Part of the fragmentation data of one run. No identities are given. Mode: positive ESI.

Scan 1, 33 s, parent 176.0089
#mz|RA
95.009|1.000
104.014|0.370
86.003|0.286
105.017|0.255
99.007|0.165
116.004|0.157
125.015|0.138
89.979|0.137
95.999|0.130
107.003|0.121
77.989|0.119
146.000|0.103
86.993|0.086
102.950|0.065

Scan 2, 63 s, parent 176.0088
#mz|RA
95.009|1.000
95.998|0.191
104.012|0.177
86.993|0.110
116.007|0.073

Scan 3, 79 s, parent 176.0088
#mz|RA
95.009|1.000
86.004|0.812
104.015|0.420
86.993|0.325
116.004|0.229
77.990|0.122
107.999|0.096
95.997|0.089
146.008|0.076

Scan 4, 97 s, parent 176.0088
#mz|RA
95.009|1.000
104.014|0.675
116.010|0.258
96.007|0.162
146.006|0.085
108.996|0.080
125.006|0.079
108.010|0.071
77.972|0.065

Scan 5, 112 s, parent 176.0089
#mz|RA
95.009|1.000
104.013|0.634
116.005|0.269
86.002|0.236
146.007|0.228
96.004|0.152
76.999|0.113
95.038|0.092
105.012|0.090
78.988|0.075
103.923|0.075
117.005|0.074
86.993|0.068
125.010|0.058
94.987|0.057
97.000|0.056
118.029|0.040

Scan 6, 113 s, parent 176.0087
#mz|RA
104.016|1.000
95.009|0.926
86.005|0.721
86.995|0.200
116.006|0.175
96.001|0.162
117.004|0.112
78.996|0.109
115.879|0.107
119.001|0.087
127.006|0.077
76.998|0.069
89.014|0.066
125.010|0.057
98.001|0.053
171.002|0.039
116.109|0.031

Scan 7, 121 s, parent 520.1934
#mz|RA
520.194|1.000
502.187|0.517
217.052|0.307
121.026|0.184
484.171|0.097
112.088|0.093
366.094|0.079
283.067|0.077
271.063|0.075
468.127|0.063
400.150|0.055
304.062|0.053
229.048|0.052
231.021|0.052
242.052|0.051
161.058|0.050
466.165|0.049
408.098|0.048

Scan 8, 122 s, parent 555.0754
#mz|RA
555.082|1.000
435.037|0.988
405.024|0.882
537.069|0.602
406.029|0.502
436.036|0.378
417.036|0.254
489.052|0.245
501.054|0.236
121.026|0.196
419.037|0.179
473.052|0.172
483.037|0.153
147.043|0.142
351.006|0.138
407.037|0.124
519.054|0.122
502.065|0.111

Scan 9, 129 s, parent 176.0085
#mz|RA
95.008|1.000
104.014|0.552
125.011|0.271
116.006|0.251
146.010|0.245
86.004|0.206
86.996|0.188
155.011|0.112
118.000|0.091
87.888|0.089
96.009|0.085
116.996|0.084
108.009|0.075
120.960|0.050
138.049|0.036

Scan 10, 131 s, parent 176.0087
#mz|RA
95.009|1.000
104.016|0.578
86.004|0.369
96.000|0.272
116.006|0.245
146.006|0.185
125.011|0.122
77.987|0.110
76.990|0.103
100.982|0.095
86.987|0.084
99.004|0.069
147.007|0.067
95.060|0.063
138.996|0.060
124.849|0.056
136.956|0.047
125.052|0.046

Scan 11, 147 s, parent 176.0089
#mz|RA
95.010|1.000
86.004|0.653
104.014|0.490
116.006|0.364
95.996|0.169
108.997|0.168
125.013|0.156
106.999|0.152
94.986|0.102
146.009|0.086
103.948|0.083
77.987|0.075
137.003|0.075
120.007|0.072
86.992|0.066
79.027|0.063
89.985|0.055
87.008|0.052

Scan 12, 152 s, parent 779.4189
#mz|RA
779.428|1.000
195.089|0.182
110.071|0.124
127.087|0.112
183.150|0.100
342.156|0.093
751.429|0.092
155.083|0.085
752.436|0.062
761.417|0.058
178.060|0.053
257.139|0.049
150.067|0.047
111.079|0.041
399.179|0.035
167.093|0.035
219.127|0.035
285.136|0.032

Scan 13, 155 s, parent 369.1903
#mz|RA
137.060|1.000
151.075|0.396
122.038|0.319
165.057|0.286
137.027|0.129
173.086|0.127
135.083|0.125
188.121|0.108
341.142|0.101
133.098|0.092
144.097|0.083
143.048|0.078
131.060|0.077
158.076|0.071
189.088|0.071
84.086|0.068
149.068|0.068
183.070|0.068

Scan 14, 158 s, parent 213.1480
#mz|RA
95.010|1.000
104.015|0.581
104.000|0.148
91.054|0.128
100.983|0.084
74.978|0.083
116.006|0.082
176.072|0.074

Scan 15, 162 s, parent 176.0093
#mz|RA
95.009|1.000
104.015|0.775
116.007|0.506
86.004|0.479
125.009|0.189
86.993|0.180
96.000|0.139
117.994|0.099
107.004|0.063
87.998|0.051
85.980|0.045
117.004|0.044
116.094|0.040
102.953|0.037
86.029|0.036
134.943|0.034
137.929|0.029

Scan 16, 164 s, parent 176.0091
#mz|RA
95.009|1.000
104.014|0.564
116.008|0.201
86.002|0.131
146.010|0.090
96.007|0.067
117.002|0.047
107.000|0.040
86.995|0.040
100.987|0.039
77.988|0.039
118.946|0.035
78.997|0.034
117.998|0.032
97.007|0.032
125.015|0.031
157.984|0.031
85.914|0.031

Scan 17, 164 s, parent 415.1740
#mz|RA
177.089|1.000
178.100|0.826
163.076|0.737
221.085|0.707
415.169|0.570
397.167|0.469
149.097|0.349
343.118|0.251
193.076|0.246
326.116|0.227
177.055|0.224
161.099|0.221
124.049|0.214
369.146|0.206
211.079|0.193
175.072|0.191
160.083|0.189
239.089|0.170

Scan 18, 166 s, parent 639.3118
#mz|RA
120.081|1.000
86.097|0.342
639.316|0.240
492.248|0.226
121.086|0.203
621.307|0.197
611.320|0.185
361.151|0.183
267.148|0.159
447.217|0.155
214.086|0.151
295.148|0.146
188.141|0.145
593.318|0.138
207.117|0.135
508.222|0.105
474.242|0.105
235.112|0.105

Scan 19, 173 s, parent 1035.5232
#mz|RA
706.398|1.000
707.410|0.528
336.323|0.262
159.025|0.238
318.316|0.213
324.047|0.130
708.419|0.129
706.329|0.124
257.125|0.102
220.091|0.100
345.179|0.096
95.083|0.093
670.406|0.091
385.145|0.089
150.063|0.088
338.331|0.086
191.061|0.082
361.147|0.080

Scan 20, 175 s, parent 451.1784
#mz|RA
151.076|1.000
175.076|0.930
79.022|0.704
137.059|0.602
201.089|0.443
189.092|0.427
187.075|0.372
174.067|0.369
157.065|0.214
161.061|0.204
177.092|0.177
231.099|0.153
143.050|0.128
129.067|0.124
325.148|0.120
261.092|0.107
138.067|0.106
298.116|0.100

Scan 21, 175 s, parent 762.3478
#mz|RA
189.092|1.000
137.062|0.736
203.072|0.712
175.076|0.677
151.075|0.669
201.089|0.507
235.098|0.440
744.421|0.421
249.113|0.329
355.149|0.324
356.156|0.282
337.137|0.248
202.089|0.242
343.195|0.232
219.101|0.232
394.351|0.208
159.031|0.206
325.138|0.204

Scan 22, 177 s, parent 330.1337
#mz|RA
202.049|1.000
230.080|0.629
330.135|0.579
186.053|0.472
202.084|0.377
298.091|0.226
187.066|0.172
170.203|0.141
270.117|0.140
212.079|0.122
231.086|0.119
188.070|0.107
207.024|0.103
202.958|0.095
172.041|0.089
203.084|0.085
97.066|0.085
162.057|0.083

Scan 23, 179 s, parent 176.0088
#mz|RA
95.009|1.000
104.016|0.595
86.005|0.456
125.011|0.383
116.007|0.252
96.006|0.175
94.040|0.093
136.953|0.083
146.006|0.083
108.014|0.082
127.008|0.062
76.998|0.057

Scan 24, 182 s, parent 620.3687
#mz|RA
320.176|1.000
470.273|0.940
320.677|0.523
217.041|0.518
470.776|0.408
329.183|0.282
321.143|0.233
233.032|0.190
311.167|0.179
339.151|0.173
283.192|0.163
481.210|0.150
357.163|0.149
199.034|0.147
137.058|0.130
329.688|0.124
188.086|0.114
301.200|0.109

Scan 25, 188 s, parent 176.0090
#mz|RA
104.014|1.000
86.004|0.896
95.009|0.827
116.005|0.567
96.000|0.539
146.008|0.389
125.010|0.181
86.990|0.175
94.985|0.161
100.879|0.146
97.004|0.144
108.992|0.119
109.987|0.115
107.992|0.109
77.989|0.089
137.176|0.088
106.997|0.084
97.993|0.066

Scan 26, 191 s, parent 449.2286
#mz|RA
213.127|1.000
185.133|0.976
142.077|0.708
372.184|0.704
157.101|0.630
336.161|0.630
354.160|0.611
170.106|0.553
337.149|0.542
195.122|0.507
214.132|0.493
241.122|0.387
145.103|0.379
312.141|0.352
335.136|0.341
208.122|0.330
236.119|0.322
211.106|0.318

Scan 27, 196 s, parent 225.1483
#mz|RA
225.150|1.000
167.071|0.384
79.018|0.129
132.065|0.121
109.063|0.114
141.004|0.105
149.952|0.104
105.067|0.090
136.053|0.078
127.079|0.075
147.119|0.070
151.077|0.055
107.049|0.055
125.021|0.046
141.915|0.041
157.952|0.041
168.079|0.041
137.093|0.038

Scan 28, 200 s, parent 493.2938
#mz|RA
239.158|1.000
493.294|0.995
159.095|0.727
182.099|0.505
365.202|0.481
476.276|0.393
351.182|0.349
95.049|0.290
183.094|0.276
241.126|0.200
212.151|0.180
210.129|0.168
366.173|0.165
145.098|0.149
338.177|0.142
287.157|0.141
296.141|0.141
394.197|0.133

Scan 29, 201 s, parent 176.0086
#mz|RA
95.008|1.000
104.014|0.307
86.004|0.262
146.009|0.249
86.994|0.246
116.003|0.185
95.990|0.158
95.048|0.091
97.995|0.091
97.006|0.086
108.018|0.073
107.002|0.068
104.999|0.064
125.013|0.055
108.997|0.053
77.989|0.042

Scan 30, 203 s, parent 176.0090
#mz|RA
95.010|1.000
104.016|0.858
116.005|0.597
86.005|0.543
87.005|0.186
146.012|0.148
85.950|0.133
125.014|0.114
95.126|0.106
86.992|0.102
147.007|0.101
107.002|0.098
95.104|0.084
117.009|0.081
99.005|0.075
123.131|0.068
102.955|0.052

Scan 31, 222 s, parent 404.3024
#mz|RA
261.222|1.000
229.143|0.798
243.208|0.362
91.054|0.283
81.072|0.276
353.260|0.215
93.071|0.206
262.223|0.204
155.105|0.186
187.147|0.185
139.110|0.183
173.131|0.161
277.223|0.158
95.051|0.157
109.102|0.150
95.084|0.146
231.213|0.145
272.196|0.144

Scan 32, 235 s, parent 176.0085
#mz|RA
95.008|1.000
116.005|0.323
104.013|0.260
86.005|0.241
96.010|0.165
125.008|0.159
146.008|0.139
137.004|0.130
105.017|0.077
114.888|0.047

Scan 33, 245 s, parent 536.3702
#mz|RA
184.075|1.000
104.107|0.252
125.000|0.143
265.254|0.120
81.071|0.069
86.099|0.057
339.286|0.053
185.074|0.052
258.117|0.038
518.363|0.034
432.008|0.032
129.129|0.032
247.250|0.030
145.095|0.028
110.078|0.027
217.055|0.024
98.984|0.024
116.993|0.024

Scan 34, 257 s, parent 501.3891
#mz|RA
501.393|1.000
261.100|0.027
131.085|0.022
496.730|0.019
91.056|0.018
271.866|0.018
163.145|0.018
495.651|0.015
97.065|0.015
365.235|0.015
174.090|0.011

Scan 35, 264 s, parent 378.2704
#mz|RA
378.269|1.000
153.055|0.070
301.219|0.043
85.094|0.029

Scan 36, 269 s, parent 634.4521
#mz|RA
229.143|1.000
337.271|0.737
109.102|0.448
263.235|0.352
245.224|0.302
173.113|0.240
95.084|0.134
110.105|0.122
107.085|0.120
81.070|0.107
264.244|0.092
491.370|0.091
133.099|0.083
230.146|0.079
156.109|0.077
155.108|0.065
355.288|0.063
123.115|0.061

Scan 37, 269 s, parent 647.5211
#mz|RA
335.255|1.000
336.259|0.084
527.389|0.046
100.031|0.033
99.068|0.029
149.135|0.027
528.405|0.024
529.402|0.022
185.117|0.022
325.227|0.021
219.171|0.021
319.679|0.021
162.135|0.020

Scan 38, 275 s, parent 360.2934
#mz|RA
79.021|1.000
282.282|0.710
97.103|0.193
248.246|0.162
128.109|0.161
79.059|0.120
93.071|0.098
283.279|0.097
139.115|0.090
266.259|0.084
247.241|0.079
153.962|0.078
91.037|0.077
265.253|0.072
123.116|0.068
171.103|0.067
109.102|0.063
232.937|0.061

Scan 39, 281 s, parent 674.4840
#mz|RA
269.178|1.000
337.277|0.217
177.130|0.178
159.118|0.168
179.144|0.154
149.132|0.151
107.085|0.145
95.084|0.129
135.120|0.123
131.085|0.122
147.116|0.106
270.177|0.102
245.234|0.094
121.101|0.087
111.084|0.084
85.067|0.079
263.238|0.069
81.073|0.067

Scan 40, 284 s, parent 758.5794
#mz|RA
337.275|1.000
229.144|0.689
351.252|0.533
269.175|0.413
369.262|0.283
109.101|0.258
125.096|0.232
277.216|0.227
173.118|0.203
227.128|0.192
155.107|0.178
338.278|0.164
179.144|0.152
107.086|0.125
189.113|0.096
161.134|0.093
245.143|0.087
149.134|0.081

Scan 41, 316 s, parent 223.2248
#mz|RA
149.134|1.000
150.138|0.440
107.087|0.413
94.074|0.303
121.103|0.222
206.200|0.207
122.104|0.195
108.090|0.170
81.072|0.167
95.054|0.161
133.081|0.148
130.944|0.144
105.069|0.128
93.065|0.123
79.054|0.117
137.929|0.115
206.848|0.115
92.042|0.102

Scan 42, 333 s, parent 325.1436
#mz|RA
325.143|1.000
295.097|0.481
271.096|0.199
239.073|0.136
279.098|0.120
241.044|0.112
237.128|0.109
267.102|0.102
185.097|0.094
155.086|0.092
214.057|0.082
215.032|0.079
296.098|0.077
281.075|0.074
229.043|0.074
265.085|0.074
223.070|0.071
227.076|0.070

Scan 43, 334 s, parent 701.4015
#mz|RA
701.408|1.000
347.126|0.119
349.141|0.045
325.141|0.038
348.132|0.033
150.135|0.017
223.065|0.014
482.142|0.013
375.254|0.013
149.137|0.011
299.062|0.011
258.080|0.011
576.978|0.010
317.076|0.010
335.222|0.009
237.127|0.009
227.068|0.009
370.276|0.008

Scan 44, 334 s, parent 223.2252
#mz|RA
150.137|1.000
206.200|0.734
108.087|0.404
105.044|0.310
105.071|0.260
136.121|0.237
149.134|0.236
91.055|0.221
223.226|0.180
123.120|0.169
106.079|0.162
92.056|0.158
80.060|0.149
107.081|0.128
119.058|0.127
122.103|0.111
131.929|0.108
115.987|0.102

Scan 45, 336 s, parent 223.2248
#mz|RA
149.134|1.000
150.138|0.689
108.092|0.435
93.071|0.325
107.087|0.324
105.045|0.309
105.066|0.164
205.200|0.164
121.101|0.147
166.944|0.126
153.962|0.114
95.085|0.113
119.059|0.096
109.092|0.092
80.053|0.092
96.092|0.092
108.986|0.084
124.122|0.083

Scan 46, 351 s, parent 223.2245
#mz|RA
150.136|1.000
108.090|0.381
206.202|0.371
149.132|0.354
94.073|0.245
105.043|0.242
107.087|0.238
93.068|0.233
121.099|0.214
82.072|0.195
133.077|0.176
124.120|0.162
96.088|0.159
120.060|0.127
96.055|0.122
185.950|0.098
122.103|0.095
150.166|0.094

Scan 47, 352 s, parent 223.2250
#mz|RA
150.138|1.000
149.134|0.564
106.049|0.325
105.070|0.215
108.089|0.209
93.068|0.203
206.201|0.199
91.054|0.199
80.057|0.195
107.086|0.193
135.123|0.192
109.102|0.151
119.057|0.151
94.073|0.144
140.082|0.130
80.992|0.129
143.881|0.120
92.058|0.104

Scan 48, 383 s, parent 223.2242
#mz|RA
150.136|1.000
94.074|0.357
108.087|0.317
206.197|0.302
79.055|0.265
223.226|0.235
123.118|0.205
81.070|0.189
135.118|0.183
93.071|0.151
121.103|0.139
149.150|0.122
91.053|0.110
107.064|0.110
80.058|0.103
95.053|0.093
120.089|0.088
106.051|0.084

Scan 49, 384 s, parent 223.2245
#mz|RA
150.135|1.000
107.088|0.567
149.134|0.459
206.195|0.284
105.068|0.282
79.054|0.262
94.073|0.246
77.036|0.225
95.046|0.208
93.067|0.193
109.099|0.183
106.072|0.183
124.118|0.163
108.088|0.159
136.118|0.159
119.046|0.096
105.044|0.091
164.155|0.090

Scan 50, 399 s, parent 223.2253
#mz|RA
150.136|1.000
149.133|0.436
206.199|0.282
108.090|0.235
106.046|0.209
94.070|0.209
122.105|0.182
92.061|0.152
91.054|0.147
136.118|0.142
77.038|0.081
81.073|0.080
164.158|0.076
119.088|0.068
124.122|0.068
123.117|0.065
106.075|0.064
93.060|0.062

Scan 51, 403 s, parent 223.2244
#mz|RA
150.138|1.000
149.135|0.410
107.083|0.347
93.069|0.315
108.090|0.274
96.089|0.202
106.060|0.173
122.104|0.153
95.087|0.143
105.071|0.139
206.201|0.123
119.062|0.122
120.065|0.109
79.059|0.104
82.073|0.101
123.081|0.101
92.058|0.091
95.049|0.081

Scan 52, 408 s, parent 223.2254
#mz|RA
150.134|1.000
121.102|0.438
94.075|0.390
105.045|0.333
149.134|0.325
206.195|0.311
91.054|0.298
79.055|0.279
108.093|0.277
223.226|0.274
95.086|0.223
107.085|0.184
109.105|0.177
92.059|0.170
106.071|0.165
105.072|0.125
123.120|0.102
93.072|0.101

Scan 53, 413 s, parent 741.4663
#mz|RA
663.464|1.000
495.274|0.747
607.400|0.652
551.338|0.532
439.208|0.409
383.146|0.366
664.470|0.278
496.274|0.263
327.084|0.196
552.339|0.150
440.212|0.134
608.405|0.121
384.152|0.085
251.058|0.065
663.378|0.051
685.437|0.047
439.154|0.039
328.089|0.037

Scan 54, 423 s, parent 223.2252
#mz|RA
150.137|1.000
149.133|0.445
108.090|0.311
91.056|0.306
206.199|0.278
93.069|0.239
105.070|0.183
105.045|0.162
124.116|0.160
123.119|0.146
136.123|0.141
94.075|0.131
121.103|0.088
96.092|0.084
205.202|0.080
80.045|0.079
81.070|0.071
109.107|0.068

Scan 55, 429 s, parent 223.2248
#mz|RA
150.140|1.000
206.200|0.360
107.086|0.225
122.107|0.216
94.076|0.173
121.103|0.155
149.132|0.144
79.055|0.141
93.069|0.126
95.052|0.124
223.221|0.119
106.042|0.090
110.110|0.086
92.960|0.085
92.057|0.081
136.122|0.081
105.044|0.075
135.115|0.072

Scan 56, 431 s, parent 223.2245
#mz|RA
150.137|1.000
108.093|0.541
122.108|0.318
107.086|0.310
206.203|0.295
91.058|0.273
149.133|0.250
124.123|0.167
81.071|0.153
106.051|0.140
79.055|0.133
223.224|0.117
93.069|0.114
119.063|0.102
121.101|0.102
109.105|0.091
120.062|0.085
92.061|0.082

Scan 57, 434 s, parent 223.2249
#mz|RA
150.137|1.000
107.085|0.607
94.074|0.571
93.073|0.412
122.106|0.396
149.133|0.374
206.200|0.363
110.106|0.308
91.052|0.288
79.054|0.262
123.118|0.258
119.061|0.191
121.103|0.188
106.052|0.142
81.069|0.138
95.052|0.135
95.086|0.133
136.119|0.125

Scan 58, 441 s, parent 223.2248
#mz|RA
150.137|1.000
149.133|0.589
206.199|0.249
81.070|0.206
136.126|0.172
108.086|0.149
91.052|0.128
94.073|0.124
107.084|0.104
105.047|0.100
121.102|0.088
79.053|0.077
109.100|0.067
93.059|0.061
110.105|0.055
110.070|0.054
163.151|0.048
122.106|0.048

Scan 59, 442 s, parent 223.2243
#mz|RA
150.137|1.000
206.200|0.471
92.058|0.455
94.072|0.429
149.135|0.386
107.085|0.291
136.120|0.284
119.059|0.221
124.122|0.194
91.054|0.175
95.051|0.174
223.224|0.172
105.068|0.146
121.102|0.144
120.092|0.134
109.101|0.127
163.152|0.126
79.054|0.118

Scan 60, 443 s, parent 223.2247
#mz|RA
150.136|1.000
107.087|0.446
108.089|0.441
149.131|0.368
206.199|0.222
106.070|0.191
136.122|0.189
91.054|0.165
121.071|0.150
110.110|0.125
108.064|0.124
122.108|0.113
105.068|0.106
135.124|0.090
94.077|0.089
110.063|0.088
124.120|0.083
164.080|0.079

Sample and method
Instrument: Maxis II HD Bruker q-TOF
Run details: material: (5E)-2-heptyl-3,4,7-trihydroxy-2,3,4,7,8,9-hexahydrooxecin-10-one; run type: standard
Data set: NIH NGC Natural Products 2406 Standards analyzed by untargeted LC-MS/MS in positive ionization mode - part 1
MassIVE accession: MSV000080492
